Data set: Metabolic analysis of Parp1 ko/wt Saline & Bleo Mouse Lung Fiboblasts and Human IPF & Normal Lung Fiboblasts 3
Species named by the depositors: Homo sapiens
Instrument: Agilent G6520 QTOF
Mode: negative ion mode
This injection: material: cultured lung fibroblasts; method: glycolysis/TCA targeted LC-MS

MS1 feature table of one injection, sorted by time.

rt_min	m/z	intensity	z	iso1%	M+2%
2.63	233.155	1.8e3	-	-	-
2.63	211.079	1.7e3	-	-	-
2.63	1046.008	1.5e3	-	-	-
2.63	105.034	1.1e3	-	-	-
2.63	389.289	9.0e2	-	-	-
2.64	841.574	3.2e3	-	-	-
2.64	864.574	3.2e3	1	56	-
2.64	810.520	2.7e3	1	59	90
2.64	227.073	1.8e3	-	-	-
2.64	176.070	1.4e3	-	-	-
2.64	834.509	1.4e3	-	-	-
2.64	526.312	1.3e3	-	-	-
2.64	223.025	1.2e3	-	-	-
2.64	508.339	1.2e3	-	-	-
2.64	830.600	1.1e3	-	-	-
2.64	568.362	1.1e3	-	-	-
2.64	604.350	1.0e3	-	-	-
2.64	892.604	1.0e3	-	-	-
2.64	626.350	1.0e3	-	-	-
2.64	540.351	9.3e2	-	-	-
2.64	647.452	8.4e2	-	-	-
2.64	648.627	7.3e2	-	-	-
2.66	868.609	3.0e3	-	-	-
2.66	365.138	2.9e3	-	-	-
2.66	296.081	2.8e3	-	-	-
2.66	135.045	2.7e3	-	-	-
2.66	869.651	2.6e3	-	-	-
2.66	150.001	1.8e3	-	-	-
2.66	838.542	1.8e3	1	57	-
2.66	849.632	8.9e2	-	-	-
2.66	770.767	7.8e2	-	-	-
2.66	235.179	7.2e2	-	-	-
2.68	871.687	3.0e3	-	-	-
2.68	845.617	2.7e3	-	-	-
2.68	241.087	1.9e3	-	-	-
2.68	828.589	1.8e3	1	54	-
2.68	687.551	8.3e2	-	-	-
2.69	758.526	2.5e3	-	-	-
2.69	808.595	1.3e3	-	-	-
2.69	207.067	1.1e3	-	-	-
2.69	784.517	1.1e3	-	-	-
2.69	150.934	8.4e2	-	-	-
2.71	1176.234	1.7e3	1	49	-
2.71	848.628	1.4e3	-	-	-
2.73	331.263	9.9e2	-	-	-
2.73	850.622	7.2e2	-	-	-
2.74	175.044	1.2e3	-	-	-
2.74	445.187	8.5e2	-	-	-
2.74	111.017	7.2e2	-	-	-
2.76	653.543	1.1e3	-	-	-
2.76	778.000	7.3e2	-	-	-
2.78	329.247	1.3e3	-	-	-
2.79	708.495	2.9e3	-	-	-
2.79	1036.627	9.6e2	1	69	-
2.79	223.076	7.5e2	-	-	-
2.81	694.481	2.4e3	1	52	-
2.81	696.494	1.8e3	1	38	-
2.81	1038.640	1.2e3	1	55	-
2.81	823.592	1.0e3	-	-	-
2.81	1036.638	9.3e2	-	-	-
2.81	1103.731	8.0e2	-	-	-
2.83	395.148	3.2e3	1	31	-
2.83	1012.628	1.7e3	1	72	40
2.83	687.500	1.2e3	-	-	-
2.83	183.066	1.0e3	-	-	-
2.83	199.168	7.3e2	-	-	-
2.83	588.489	7.1e2	-	-	-
2.84	807.580	2.2e3	-	-	-
2.84	325.086	2.0e3	-	-	-
2.84	811.565	1.6e3	-	-	-
2.84	686.595	1.5e3	-	-	-
2.84	436.284	9.3e2	-	-	-
2.84	838.566	8.8e2	-	-	-
2.84	785.532	8.8e2	-	-	-
2.86	812.553	1.4e3	-	-	-
2.86	780.021	1.2e3	-	-	-
2.86	757.565	1.1e3	-	-	-
2.88	704.575	1.8e3	-	-	-
2.88	183.004	8.8e2	-	-	-
2.93	111.019	3.2e3	-	-	-
2.93	755.569	3.1e3	1	71	-
2.93	112.022	9.4e2	-	-	-
2.93	657.563	8.5e2	-	-	-
2.94	304.062	2.2e3	-	-	-
2.94	327.106	1.1e3	-	-	-
2.94	1062.018	1.1e3	-	-	-
2.94	628.541	7.9e2	-	-	-
2.96	172.958	1.1e3	-	-	-
2.96	968.995	8.0e2	-	-	-
2.96	347.013	7.2e2	-	-	-
2.98	757.557	1.2e3	-	-	-
2.99	758.543	1.2e3	-	-	-
2.99	578.340	9.2e2	-	-	-
2.99	826.577	7.2e2	-	-	-
3.01	872.688	1.7e3	-	-	-
3.01	305.018	9.1e2	-	-	-
3.01	873.564	8.3e2	-	-	-
3.01	850.597	7.6e2	-	-	-
3.03	425.159	2.1e3	1	27	-
3.03	872.548	1.5e3	-	-	-
3.03	285.099	1.3e3	-	-	-
3.03	848.601	1.1e3	-	-	-
3.03	163.062	1.1e3	-	-	-
3.03	556.326	8.8e2	-	-	-
3.03	355.099	7.2e2	-	-	-
3.04	697.483	1.4e3	-	-	-
3.06	873.700	1.3e3	-	-	-
3.06	531.303	8.7e2	-	-	-
3.08	564.401	1.6e3	-	-	-
3.08	181.072	9.9e2	-	-	-
3.08	247.040	8.8e2	-	-	-
3.09	809.541	1.2e3	-	-	-
3.09	849.581	1.1e3	-	-	-
3.09	580.358	9.0e2	-	-	-
3.11	711.495	2.7e3	-	-	-
3.11	707.488	1.2e3	-	-	-
3.13	284.268	1.4e3	-	-	-
3.13	492.345	1.1e3	1	45	-
3.13	256.060	8.2e2	-	-	-
3.14	780.029	1.0e3	-	-	-
3.14	481.966	8.2e2	-	-	-
3.14	645.460	7.8e2	-	-	-
3.16	193.069	3.2e3	-	-	-
3.16	671.467	1.6e3	-	-	-
3.16	489.279	9.0e2	-	-	-
3.16	201.036	7.3e2	-	-	-
3.18	647.463	1.6e3	-	-	-
3.18	707.473	9.0e2	-	-	-
3.18	631.443	7.4e2	-	-	-
3.19	216.036	1.4e3	-	-	-
3.19	782.576	1.2e3	-	-	-
3.19	176.990	9.3e2	-	-	-
3.19	130.087	7.5e2	-	-	-
3.19	200.059	7.2e2	-	-	-
3.21	285.102	1.7e3	-	-	-
3.21	303.076	1.1e3	-	-	-
3.23	528.305	3.0e3	1	28	-
3.23	200.055	8.9e2	-	-	-
3.24	616.460	2.7e3	1	45	-
3.24	244.065	1.9e3	-	-	-
3.24	450.299	1.1e3	-	-	-
3.24	657.451	1.0e3	-	-	-
3.24	648.467	8.0e2	-	-	-
3.24	630.476	7.7e2	-	-	-
3.24	101.023	7.5e2	-	-	-
3.26	473.281	1.7e3	-	-	-
3.26	223.081	1.2e3	-	-	-
3.26	181.073	1.2e3	-	-	-
3.26	377.082	8.3e2	-	-	-
3.28	632.486	1.2e3	-	-	-
3.28	586.473	8.8e2	-	-	-
3.28	460.280	8.7e2	-	-	-
3.28	493.334	8.6e2	-	-	-
3.29	502.287	1.8e3	-	-	-
3.29	171.136	1.3e3	-	-	-
3.29	845.645	1.0e3	-	-	-
3.31	261.061	2.0e3	-	-	-
3.31	881.024	1.8e3	-	-	-
3.31	335.227	9.3e2	-	-	-
3.31	305.247	8.9e2	-	-	-
3.33	781.538	1.7e3	-	-	-
3.33	809.530	1.4e3	1	45	-
3.33	335.222	1.1e3	-	-	-
3.33	709.370	9.6e2	1	54	-
3.33	347.009	9.0e2	-	-	-
3.33	828.988	8.0e2	-	-	-
3.33	439.288	7.6e2	-	-	-
3.34	501.280	3.3e3	-	-	-
3.34	560.433	3.1e3	1	45	-
3.34	825.561	2.4e3	-	-	-
3.34	454.281	1.9e3	-	-	-
3.34	576.450	1.8e3	-	-	-
3.34	163.059	1.2e3	-	-	-
3.34	208.075	8.0e2	-	-	-
3.34	757.983	7.8e2	-	-	-
3.36	477.298	2.6e3	-	-	-
3.36	321.209	1.7e3	-	-	-
3.36	193.066	1.6e3	-	-	-
3.36	424.228	1.6e3	-	-	-
3.36	351.222	9.1e2	-	-	-
3.36	425.254	8.2e2	-	-	-
3.38	476.277	3.2e3	-	-	-
3.38	782.539	1.2e3	-	-	-
3.38	1008.003	1.1e3	-	-	-
3.38	381.231	9.5e2	-	-	-
3.38	785.528	7.7e2	-	-	-
3.39	576.439	1.4e3	-	-	-
3.39	826.572	1.2e3	-	-	-
3.41	783.520	2.0e3	-	-	-
3.41	474.362	1.5e3	-	-	-
3.43	307.193	2.2e3	-	-	-
3.43	816.573	1.1e3	-	-	-
3.43	474.357	1.1e3	-	-	-
3.44	581.514	1.3e3	1	47	-
3.44	367.215	8.3e2	-	-	-
3.46	279.231	1.9e3	-	-	-
3.46	337.209	1.2e3	-	-	-
3.46	805.556	8.6e2	-	-	-
3.48	784.523	1.3e3	-	-	-
3.48	703.533	1.0e3	-	-	-
3.48	298.996	9.3e2	-	-	-
3.49	731.490	2.1e3	1	52	-
3.49	804.584	1.3e3	-	-	-
3.49	890.632	8.3e2	-	-	-
3.49	323.189	7.2e2	-	-	-
3.51	353.203	1.3e3	-	-	-
3.53	888.623	1.2e3	-	-	-
3.53	417.212	9.9e2	-	-	-
3.53	472.347	8.6e2	-	-	-
3.53	696.484	8.1e2	-	-	-
3.53	446.327	7.8e2	-	-	-
3.54	691.456	2.9e3	1	42	-
3.54	731.495	1.8e3	1	60	-
3.54	309.175	1.8e3	-	-	-
3.54	818.573	1.5e3	-	-	-
3.54	705.473	1.4e3	1	51	-
3.54	816.567	9.0e2	-	-	-
3.54	397.227	8.7e2	-	-	-
3.56	349.208	1.2e3	-	-	-
3.56	788.539	1.0e3	-	-	-
3.56	289.111	8.7e2	-	-	-
3.56	158.120	7.2e2	-	-	-
3.58	279.163	3.0e3	-	-	-
3.58	450.266	9.2e2	-	-	-
3.58	807.549	7.1e2	-	-	-
3.59	1031.014	9.9e2	-	-	-
3.59	382.372	7.2e2	-	-	-
3.61	393.374	1.4e3	1	43	-
3.63	171.137	1.6e3	-	-	-
3.63	393.369	1.3e3	-	-	-
3.63	395.386	1.2e3	-	-	-
3.64	381.372	2.1e3	-	-	-
3.64	151.058	2.0e3	-	-	-
3.66	391.353	1.1e3	-	-	-
3.66	303.216	8.6e2	-	-	-
3.68	479.224	9.3e2	-	-	-
3.68	280.046	8.8e2	-	-	-
3.68	176.090	8.8e2	-	-	-
3.68	289.106	7.9e2	-	-	-
3.71	434.236	2.2e3	-	-	-
3.71	353.340	2.2e3	1	37	-
3.71	796.026	1.0e3	-	-	-
3.71	780.026	9.8e2	-	-	-
3.71	209.069	8.0e2	-	-	-
3.73	390.266	3.3e3	-	-	-
3.73	181.070	1.5e3	-	-	-
3.73	1007.996	1.1e3	-	-	-
3.73	299.002	7.9e2	-	-	-
3.74	718.509	1.1e3	-	-	-
3.74	121.033	1.1e3	-	-	-
3.74	703.546	1.0e3	-	-	-
3.76	183.009	1.2e3	-	-	-
3.76	432.219	1.1e3	-	-	-
3.76	393.367	1.0e3	-	-	-
3.76	435.240	8.0e2	-	-	-
3.76	680.605	7.6e2	-	-	-
3.78	685.601	1.3e3	1	69	-
3.78	392.229	1.1e3	-	-	-
3.78	256.059	7.8e2	-	-	-
3.81	113.023	3.0e3	-	-	-
3.81	360.298	1.5e3	-	-	-
3.81	171.133	1.5e3	-	-	-
3.81	596.522	1.1e3	1	42	-
3.81	479.217	1.0e3	-	-	-
3.81	218.031	8.7e2	-	-	-
3.81	656.570	8.6e2	1	48	-
3.81	397.327	8.2e2	-	-	-
3.81	351.325	8.1e2	-	-	-
3.81	689.297	7.4e2	-	-	-
3.83	682.589	2.3e3	-	-	-
3.83	285.100	2.2e3	-	-	-
3.83	762.530	1.4e3	-	-	-
3.83	278.054	1.2e3	-	-	-
3.83	208.073	8.9e2	-	-	-
3.83	530.301	8.8e2	-	-	-
3.83	305.015	8.5e2	-	-	-
3.83	237.116	7.9e2	-	-	-
3.83	648.629	7.4e2	-	-	-
3.84	389.257	1.6e3	-	-	-
3.84	247.039	1.4e3	-	-	-
3.84	208.069	1.1e3	-	-	-
3.84	392.234	1.0e3	-	-	-
3.84	410.234	8.9e2	-	-	-
3.84	796.016	8.3e2	-	-	-
3.84	722.744	8.1e2	-	-	-
3.84	251.129	7.6e2	-	-	-
3.86	361.309	1.7e3	-	-	-
3.86	121.029	1.3e3	-	-	-
3.86	193.059	1.3e3	-	-	-
3.86	101.024	1.1e3	-	-	-
3.86	305.018	1.0e3	-	-	-
3.86	85.029	8.6e2	-	-	-
3.88	325.309	1.9e3	1	34	-
3.88	143.107	1.2e3	-	-	-
3.88	393.248	8.4e2	-	-	-
3.88	437.277	8.3e2	-	-	-
3.89	275.167	1.9e3	-	-	-
3.89	143.034	1.1e3	-	-	-
3.89	235.180	9.9e2	-	-	-
3.89	709.654	9.0e2	-	-	-
3.89	323.293	9.0e2	-	-	-
3.89	172.958	8.7e2	-	-	-
3.89	275.052	7.5e2	-	-	-
3.89	272.057	7.3e2	-	-	-
3.91	386.237	1.9e3	-	-	-
3.91	391.248	8.2e2	-	-	-
3.93	368.244	1.3e3	-	-	-
3.93	410.240	7.4e2	-	-	-
3.94	216.036	2.4e3	-	-	-
3.94	245.046	8.9e2	-	-	-
3.94	223.020	7.7e2	-	-	-
3.96	253.219	7.8e2	-	-	-
3.96	718.520	7.3e2	-	-	-
3.98	183.007	8.9e2	-	-	-
3.98	347.011	8.4e2	-	-	-
3.98	481.965	7.4e2	-	-	-
3.99	218.035	8.4e2	-	-	-
3.99	510.313	7.7e2	-	-	-
4.01	508.300	1.7e3	-	-	-
4.01	247.042	1.1e3	-	-	-
4.01	753.550	7.9e2	-	-	-
4.03	702.539	7.7e2	-	-	-
4.04	367.235	3.5e3	-	-	-
4.04	720.326	2.1e3	-	-	-
4.04	360.219	8.5e2	-	-	-
4.04	378.089	7.5e2	-	-	-
4.06	511.328	1.2e3	-	-	-
4.06	343.244	1.1e3	-	-	-
4.06	349.275	8.6e2	-	-	-
4.08	407.257	1.2e3	-	-	-
4.08	369.241	1.1e3	-	-	-
4.09	509.315	2.4e3	-	-	-
4.09	298.282	2.2e3	-	-	-
4.09	325.196	1.5e3	-	-	-
4.11	1008.001	1.1e3	-	-	-
4.11	176.988	9.9e2	-	-	-
4.11	423.248	9.2e2	-	-	-
4.11	480.310	8.8e2	-	-	-
4.13	343.232	1.3e3	-	-	-
4.13	764.539	1.0e3	-	-	-
4.14	319.238	3.2e3	-	-	-
4.14	342.226	1.2e3	-	-	-
4.14	999.012	7.9e2	-	-	-
4.16	883.997	7.6e2	-	-	-
4.18	595.395	9.1e2	-	-	-
4.19	317.228	3.1e3	-	-	-
4.19	71.014	1.2e3	-	-	-
4.19	423.251	9.2e2	-	-	-
4.19	702.536	8.6e2	-	-	-
4.19	209.078	7.4e2	-	-	-
4.23	796.533	1.3e3	-	-	-
4.24	908.538	1.7e3	-	-	-
4.24	485.310	1.5e3	-	-	-
4.24	259.242	1.3e3	-	-	-
4.24	714.517	7.9e2	-	-	-
4.24	293.247	7.4e2	-	-	-
4.26	723.325	8.4e2	-	-	-
4.26	871.677	7.5e2	-	-	-
4.28	340.212	3.2e3	-	-	-
4.28	299.259	1.7e3	-	-	-
4.28	868.542	1.6e3	-	-	-
4.29	321.236	1.6e3	-	-	-
4.29	316.224	8.0e2	-	-	-
4.31	897.563	1.3e3	1	56	-
4.31	895.560	1.2e3	-	-	-
4.31	203.021	1.0e3	-	-	-
4.31	994.027	8.2e2	-	-	-
4.31	469.944	7.9e2	-	-	-
4.33	121.062	1.8e3	-	-	-
4.34	867.537	3.0e3	-	-	-
4.34	899.567	1.6e3	-	-	-
4.36	907.533	2.5e3	-	-	-
4.36	305.016	1.0e3	-	-	-
4.36	151.054	9.2e2	-	-	-
4.36	218.032	8.5e2	-	-	-
4.38	914.582	3.2e3	1	34	-
4.38	707.307	1.2e3	1	41	-
4.38	772.534	8.1e2	-	-	-
4.38	841.517	7.2e2	-	-	-
4.39	900.574	8.8e2	-	-	-
4.39	150.933	7.9e2	-	-	-
4.41	436.299	2.9e3	-	-	-
4.41	481.313	1.1e3	-	-	-
4.41	318.223	7.9e2	-	-	-
4.43	375.221	1.8e3	1	26	-
4.43	199.005	8.9e2	-	-	-
4.43	277.367	7.7e2	-	-	-
4.44	843.534	2.9e3	1	43	-
4.44	257.383	9.5e2	-	-	-
4.46	291.211	1.4e3	-	-	-
4.46	332.268	1.1e3	-	-	-
4.46	313.194	1.1e3	-	-	-
4.46	873.545	1.0e3	-	-	-
4.46	467.304	8.7e2	-	-	-
4.48	352.222	2.5e3	-	-	-
4.48	271.231	2.0e3	-	-	-
4.48	337.229	1.7e3	-	-	-
4.48	291.207	1.5e3	-	-	-
4.48	901.561	8.5e2	-	-	-
4.49	293.188	1.6e3	-	-	-
